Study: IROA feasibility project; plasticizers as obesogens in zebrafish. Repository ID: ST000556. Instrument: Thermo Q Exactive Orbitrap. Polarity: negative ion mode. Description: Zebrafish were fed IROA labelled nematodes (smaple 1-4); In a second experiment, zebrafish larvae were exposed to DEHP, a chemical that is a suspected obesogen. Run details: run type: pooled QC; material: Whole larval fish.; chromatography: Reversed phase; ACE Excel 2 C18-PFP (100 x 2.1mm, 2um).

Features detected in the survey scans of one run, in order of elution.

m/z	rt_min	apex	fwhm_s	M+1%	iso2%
335.112	12.16	7.5e4	3	20	-
190.928	12.16	1.5e5	102	-	-
315.180	12.17	3.8e5	2	20	2
309.170	12.18	4.3e5	2	19	3
269.175	12.18	7.3e4	3	20	-
207.139	12.20	1.5e5	3	18	-
227.129	12.20	1.5e5	3	12	-
398.935	12.20	1.3e5	2	9	4
412.966	12.22	4.2e5	3	8	1
368.975	12.22	2.8e5	3	8	-
346.974	12.22	5.8e4	3	8	-
383.206	12.24	6.4e4	2	21	-
397.221	12.24	9.0e4	3	26	-
85.004	12.28	8.5e4	4	2	-
437.292	12.30	2.6e5	2	27	5
92.025	12.32	5.3e4	4	-	-
441.248	12.32	9.4e4	2	24	5
595.290	12.33	2.1e5	2	30	8
415.232	12.33	7.9e4	2	28	3
435.296	12.34	8.4e4	2	25	-
619.287	12.36	4.1e5	2	32	8
146.966	12.37	5.6e4	54	-	-
519.217	12.38	6.7e4	3	32	-
309.170	12.38	7.8e4	5	20	-
179.071	12.39	1.1e5	3	11	-
92.025	12.39	5.5e4	6	-	-
391.286	12.41	3.5e5	3	25	4
437.292	12.41	1.6e5	3	31	6
459.273	12.41	6.6e4	2	27	3
512.301	12.42	1.5e5	3	28	6
378.242	12.43	2.0e5	3	23	3
473.275	12.45	7.7e4	3	26	3
227.129	12.46	1.5e5	3	15	-
498.261	12.50	5.8e4	2	31	4
309.170	12.51	1.5e5	3	19	-
439.233	12.53	9.7e4	2	28	-
297.152	12.53	1.3e5	9	-	-
429.248	12.53	6.5e4	2	22	-
85.004	12.53	8.8e4	33	2	-
225.150	12.53	5.4e4	3	14	-
374.244	12.54	3.2e5	3	24	3
410.222	12.54	4.5e5	3	22	31
785.476	12.54	6.3e4	2	48	44
437.241	12.54	5.6e4	3	29	-
441.249	12.55	7.6e4	4	28	3
191.108	12.58	2.2e5	3	14	-
586.314	12.58	7.7e4	3	31	7
474.263	12.59	6.5e4	2	24	8
180.973	12.60	1.3e5	73	-	-
580.288	12.60	1.0e5	3	29	6
502.272	12.60	5.7e4	3	21	29
307.115	12.61	6.8e4	3	14	-
239.129	12.61	4.1e5	3	13	2
498.261	12.62	1.0e5	2	27	6
621.302	12.62	5.7e4	3	36	8
255.197	12.63	7.6e4	5	18	-
171.139	12.65	6.2e4	4	12	-
248.960	12.66	1.1e5	73	-	-
316.947	12.66	6.5e4	18	-	-
102.956	12.66	1.5e5	73	-	-
104.954	12.66	5.4e4	73	-	-
146.966	12.67	7.4e4	8	-	-
129.976	12.67	1.0e5	8	-	-
119.947	12.67	5.4e4	8	-	-
538.316	12.68	1.5e5	3	29	5
89.024	12.68	7.6e4	11	3	-
215.165	12.68	5.5e4	3	-	-
562.314	12.68	2.7e5	2	27	6
311.185	12.69	3.6e5	2	21	2
297.152	12.69	1.3e5	4	22	5
160.842	12.70	1.0e5	3	-	-
162.839	12.70	9.8e4	4	-	-
586.314	12.70	3.7e5	3	-	-
329.233	12.70	2.3e5	3	19	-
984.577	12.70	5.4e4	2	64	-
931.500	12.71	8.0e4	2	58	22
479.243	12.71	2.7e5	2	26	32
909.517	12.71	2.0e5	2	52	18
587.318	12.71	1.2e5	3	26	-
506.262	12.71	1.0e5	2	28	-
315.254	12.71	1.0e5	2	23	-
432.314	12.71	5.0e4	3	26	-
533.234	12.72	1.3e5	3	27	11
450.263	12.72	6.8e4	2	25	-
286.145	12.73	3.0e5	2	18	2
556.323	12.73	8.6e4	2	32	9
239.129	12.73	7.7e4	2	15	-
239.164	12.74	6.6e4	3	17	-
562.314	12.75	2.0e5	3	26	7
119.947	12.77	5.6e4	17	-	-
361.163	12.77	3.2e5	3	20	2
449.255	12.78	2.9e5	3	28	6
315.254	12.79	2.4e5	3	21	3
597.306	12.79	9.7e4	3	30	7
104.954	12.80	5.4e4	25	-	-
606.303	12.84	1.2e5	3	31	8
528.288	12.84	5.2e4	3	31	37
479.283	12.84	5.3e4	3	32	-
309.175	12.87	1.2e5	3	16	-
248.960	12.87	1.1e5	25	6	-
85.004	12.88	6.8e4	2	-	-
214.051	12.89	3.7e5	3	14	1
85.004	12.90	7.4e4	78	-	-
249.149	12.90	5.8e4	3	18	-
273.111	12.91	6.6e4	3	15	-
205.123	12.92	8.0e4	2	14	-
568.267	12.92	5.8e4	2	29	8
526.314	12.92	8.0e4	3	27	6
311.170	12.94	3.3e5	11	20	-
524.280	12.94	2.8e5	2	29	4
249.113	12.94	6.6e4	3	17	-
263.166	12.96	7.1e4	3	19	-
146.966	12.96	7.5e4	17	-	-
102.956	12.97	1.4e5	25	-	-
383.241	12.97	1.1e5	3	20	-
316.947	12.97	5.5e4	19	-	-
501.307	12.99	2.3e5	3	31	7
295.156	12.99	1.3e5	3	19	-
353.199	13.00	7.9e4	3	21	-
632.316	13.01	1.8e5	3	36	-
243.196	13.02	1.2e5	2	16	-
554.300	13.02	8.8e4	3	34	38
656.316	13.03	6.7e4	3	42	9
612.329	13.04	1.3e5	3	37	10
544.264	13.05	1.8e5	3	29	6
479.262	13.05	6.7e4	3	32	-
568.267	13.05	9.2e4	3	36	5
385.044	13.07	1.7e5	3	23	33
397.225	13.07	5.9e4	2	21	-
594.300	13.09	5.8e4	3	31	-
498.931	13.10	5.4e4	2	10	-
421.227	13.10	5.2e4	3	27	-
538.316	13.11	1.2e5	3	29	6
293.175	13.14	4.1e5	3	20	3
269.131	13.14	6.4e4	37	-	-
157.011	13.14	9.3e4	5	-	-
361.163	13.14	8.9e4	2	22	-
89.024	13.14	7.9e4	33	-	-
656.316	13.15	1.7e5	3	32	9
578.301	13.15	8.3e4	3	32	34
554.301	13.16	3.0e5	4	29	33
504.303	13.16	1.7e5	3	29	7
224.093	13.18	1.3e5	3	15	-
700.305	13.19	7.0e4	5	-	-
475.308	13.21	7.8e4	2	33	7
615.337	13.21	7.7e4	3	29	9
429.299	13.21	7.0e4	3	27	-
311.170	13.22	2.6e5	5	20	5
345.169	13.24	7.0e4	3	22	-
614.347	13.26	5.8e4	3	-	-
452.278	13.26	1.5e5	2	22	4
526.295	13.27	1.2e5	2	28	7
515.322	13.29	6.6e4	3	30	-
552.332	13.30	1.3e5	4	31	7
194.082	13.31	3.9e5	3	11	1
457.235	13.32	5.4e4	7	28	-
248.960	13.33	1.2e5	24	-	-
104.954	13.33	5.9e4	23	-	-
498.931	13.34	1.4e5	2	9	5
146.966	13.34	9.2e4	11	-	-
119.947	13.34	5.3e4	12	-	-
102.956	13.35	1.6e5	23	-	-
316.947	13.35	7.0e4	13	-	-
140.986	13.36	5.5e4	128	-	-
433.236	13.37	8.7e4	8	26	5
614.347	13.37	2.6e5	3	36	9
590.348	13.37	1.9e5	3	34	8
629.355	13.38	7.3e4	3	33	9
502.293	13.38	1.5e5	3	27	6
493.277	13.38	8.1e4	2	29	6
92.007	13.40	6.2e4	8	-	-
528.271	13.41	1.2e5	2	29	-
599.321	13.42	9.0e4	3	30	7
325.185	13.42	3.3e5	12	20	4
608.318	13.43	3.9e5	4	31	7
157.011	13.43	8.1e4	4	4	-
676.304	13.43	6.8e4	4	35	9
504.274	13.43	5.4e4	3	29	-
530.303	13.44	1.8e5	4	29	38
180.973	13.44	1.4e5	52	-	-
92.007	13.44	6.5e4	8	-	-
480.305	13.44	6.0e4	4	29	-
520.267	13.46	8.1e4	2	22	-
478.295	13.47	1.8e5	3	26	-
526.295	13.50	7.9e4	3	32	8
658.331	13.51	1.0e5	3	34	10
293.180	13.51	1.9e5	3	18	-
580.315	13.51	5.0e4	3	27	29
129.976	13.52	1.4e5	24	1	-
295.228	13.53	5.3e4	3	21	-
345.133	13.54	1.1e5	2	22	2
146.966	13.55	8.2e4	6	-	-
676.306	13.57	7.4e4	2	34	11
157.011	13.58	1.1e5	8	-	-
597.328	13.59	6.1e4	3	34	-
529.339	13.60	4.4e5	3	30	8
480.303	13.60	3.5e5	5	30	-
530.303	13.63	4.2e5	6	27	34
973.623	13.65	7.3e4	2	52	13
259.036	13.65	7.0e4	3	13	-
92.007	13.65	6.7e4	41	-	-
174.956	13.67	1.5e5	33	-	-
643.369	13.69	1.1e5	2	36	9
436.284	13.70	1.4e5	3	26	4
485.311	13.73	6.7e4	3	32	4
297.244	13.74	8.7e4	4	19	-
590.348	13.74	5.8e4	3	33	8
325.184	13.74	2.3e5	5	21	4
478.295	13.77	7.2e4	3	29	-
556.318	13.80	2.3e5	4	30	34
506.318	13.80	9.4e4	3	33	8
702.322	13.81	7.0e4	5	35	-
89.024	13.82	6.9e4	15	-	-
643.369	13.83	1.3e5	2	31	11
657.385	13.86	1.3e5	3	42	10
616.359	13.87	9.6e4	3	37	10
526.353	13.88	3.1e5	5	27	7
462.298	13.88	7.3e4	3	24	-
166.040	13.90	5.7e4	3	12	-
297.244	13.91	7.0e4	3	22	-
339.199	13.92	1.7e5	14	25	4
524.337	13.94	1.7e5	5	29	-
657.385	13.97	1.3e5	3	37	9
104.954	14.01	5.4e4	14	-	-
554.343	14.05	2.8e5	4	30	6
552.368	14.06	2.3e5	5	30	-
592.360	14.06	1.9e5	3	34	8
671.402	14.12	4.1e5	3	34	10
89.024	14.15	5.0e4	14	3	-
361.205	14.15	5.3e4	3	21	-
622.331	14.15	5.2e4	4	-	-
299.260	14.16	8.1e4	5	20	-
271.228	14.19	1.7e5	2	18	1
248.960	14.21	1.2e5	63	-	-
557.370	14.22	6.0e4	2	33	7
316.947	14.24	7.0e4	52	-	-
92.007	14.25	5.4e4	10	-	-
102.956	14.25	1.5e5	54	-	-
299.260	14.27	1.1e5	3	22	2
339.199	14.27	8.4e4	6	21	-
480.310	14.29	1.5e5	3	28	4
235.170	14.30	1.0e5	3	16	-
239.069	14.32	2.9e5	3	11	2
119.947	14.33	6.4e4	51	-	-
299.260	14.35	8.6e4	3	20	-
685.419	14.37	1.6e5	4	42	11
146.966	14.41	1.2e5	44	-	-
104.953	14.41	5.6e4	40	-	-
661.416	14.44	5.7e4	2	34	8
299.260	14.45	3.2e5	3	20	3
92.025	14.46	5.1e4	4	-	-
548.297	14.49	1.2e5	3	29	5
636.346	14.55	1.3e5	5	36	10
558.333	14.55	6.9e4	4	26	38
92.007	14.55	5.6e4	11	-	-
299.260	14.58	2.8e5	3	22	3
721.415	14.59	1.1e5	2	40	12
558.333	14.73	3.1e5	6	29	-
508.333	14.73	1.4e5	5	-	-
157.011	14.73	8.1e4	7	-	-
299.260	14.73	5.7e4	3	18	-
92.007	14.73	5.6e4	10	-	-
560.329	14.74	1.1e5	6	31	-
464.313	14.76	1.1e5	3	27	-
92.007	14.76	5.9e4	7	-	-
92.025	14.77	6.1e4	8	-	-
704.338	14.77	6.7e4	10	35	-
89.024	14.78	5.5e4	82	-	-
757.475	14.81	9.2e4	3	42	14
165.041	14.82	2.3e5	7	-	-
240.059	14.82	1.3e5	3	-	-
223.028	14.82	1.0e5	3	-	-
594.375	14.83	1.1e5	5	36	7
241.055	14.83	7.1e4	3	13	-
92.025	14.85	6.4e4	6	-	-
92.025	14.94	5.6e4	3	-	-
297.244	14.96	6.4e4	2	20	-
92.007	14.99	5.1e4	2	-	-
299.260	15.08	6.3e4	3	18	-
297.244	15.08	5.5e4	3	23	-
271.228	15.09	7.4e4	3	18	-
92.025	15.09	6.7e4	3	-	-
804.578	15.13	9.3e4	134	-	-
92.025	15.16	7.6e4	3	-	-
92.025	15.21	7.8e4	7	-	-
250.144	15.24	2.6e5	3	17	2
150.002	15.26	8.6e4	2	8	5
785.507	15.28	1.4e5	2	43	14
297.244	15.30	5.9e4	3	18	-
299.259	15.32	3.0e5	3	18	3
92.025	15.35	7.4e4	7	-	-
413.289	15.43	1.8e5	2	28	5
92.025	15.43	6.9e4	2	-	-
345.206	15.47	7.0e4	3	23	-
92.025	15.47	7.6e4	3	-	-
92.025	15.52	7.0e4	5	-	-
537.417	15.56	6.1e4	5	33	10
92.025	15.58	6.4e4	1	-	-
241.055	15.67	5.8e4	4	13	-
313.079	15.68	3.0e5	4	27	15
240.059	15.68	1.1e5	3	-	-
223.028	15.68	9.4e4	3	-	-
581.138	15.68	5.5e4	3	51	43
92.025	15.69	7.6e4	1	-	-
384.936	15.71	5.4e4	80	12	-
92.025	15.72	8.0e4	2	-	-
395.220	15.74	1.3e5	3	25	6
92.025	15.74	8.1e4	4	-	-
109.041	15.77	6.3e4	3	-	-
227.202	15.80	2.0e5	3	15	-
295.189	15.80	6.4e4	3	21	-
537.417	15.80	1.2e5	3	34	9
92.025	15.80	7.2e4	1	-	-
92.025	15.82	6.9e4	1	-	-
316.947	15.85	9.5e4	82	-	-
92.025	15.86	8.2e4	3	-	-
593.476	15.88	5.5e4	4	36	10
92.025	15.89	8.0e4	2	-	-
591.465	15.90	5.0e4	3	39	-
321.204	15.93	7.5e4	3	23	-
439.207	15.97	6.3e4	3	26	-
371.221	15.98	3.0e5	3	23	4
92.025	15.98	8.6e4	5	-	-
92.025	16.00	7.1e4	1	-	-
92.025	16.04	8.0e4	5	-	-
445.334	16.06	7.9e4	6	30	-
253.217	16.08	6.8e4	3	18	-
329.248	16.12	2.5e5	3	24	4
573.455	16.12	8.8e4	3	40	11
92.025	16.12	7.1e4	2	-	-
591.465	16.15	6.3e4	5	45	-
92.025	16.16	8.3e4	4	-	-
445.334	16.18	1.5e5	4	29	7
401.292	16.20	5.7e4	3	23	-
391.264	16.21	6.4e4	3	23	33
160.842	16.21	5.1e4	7	-	-
581.456	16.22	1.1e5	3	-	-
364.209	16.22	9.1e4	4	22	-
325.238	16.22	4.3e5	3	21	3
533.182	16.22	2.8e5	5	31	17
415.208	16.22	1.6e5	4	21	-
92.025	16.22	8.3e4	7	-	-
337.190	16.22	5.8e4	4	20	27
649.440	16.22	5.1e4	3	43	6
559.473	16.23	1.5e5	3	39	8
315.209	16.23	8.0e4	3	20	33
523.154	16.23	6.0e4	4	38	55
92.007	16.23	5.0e4	9	-	-
107.036	16.24	7.4e4	26	-	-
145.051	16.24	6.3e4	4	4	-
131.036	16.24	5.5e4	4	5	-
445.334	16.29	2.1e5	3	31	-
283.263	16.35	6.8e4	8	20	-
92.025	16.40	7.4e4	2	-	-
92.025	16.46	8.3e4	6	-	-
329.248	16.48	1.6e5	3	27	3
92.928	16.57	6.4e4	1	-	-
305.248	16.58	2.3e5	3	21	3
92.025	16.61	1.0e5	9	-	-
593.476	16.62	6.7e4	4	41	15
531.179	16.66	1.8e5	3	39	16
165.041	16.69	2.6e5	6	-	-
655.161	16.69	7.0e4	3	60	43
313.079	16.69	4.0e5	3	27	14
92.025	16.69	8.3e4	2	-	-
92.025	16.78	1.2e5	5	-	-
830.594	16.79	2.5e5	74	-	-
104.954	16.80	9.2e4	129	-	-
92.025	16.82	1.4e5	8	6	-
180.973	16.84	1.6e5	136	-	-
136.863	16.84	6.9e4	29	-	-
102.956	16.85	2.6e5	130	-	-
134.866	16.87	1.7e5	220	-	-
331.265	16.87	1.2e5	3	23	-
149.994	16.87	8.3e4	104	-	-
135.971	16.87	1.9e5	115	3	-
132.868	16.88	1.7e5	220	-	-
238.931	16.88	7.3e4	46	-	-
162.982	16.88	6.4e4	140	-	-
593.476	16.89	1.9e5	5	42	11
831.594	16.89	1.3e5	74	-	-
129.976	16.91	2.2e5	64	3	-
146.966	16.92	1.9e5	128	-	-
119.947	16.92	1.1e5	128	-	-
248.960	16.93	1.9e5	46	-	-
100.961	16.93	7.5e4	119	-	-
306.919	16.93	7.0e4	45	-	-
316.947	16.94	1.2e5	45	-	-
92.025	16.97	1.3e5	3	-	-
384.936	16.97	6.8e4	44	-	-
116.928	17.00	2.1e5	5	-	-
121.040	17.01	4.5e5	1	-	-
82.029	17.01	4.4e5	1	-	-
97.040	17.01	4.1e5	1	-	-
148.051	17.01	3.7e5	1	-	-
98.024	17.01	3.5e5	1	-	-
133.041	17.01	2.9e5	1	-	-
144.056	17.01	2.7e5	2	-	-
171.067	17.01	2.3e5	4	-	-
123.056	17.01	2.2e5	1	-	-
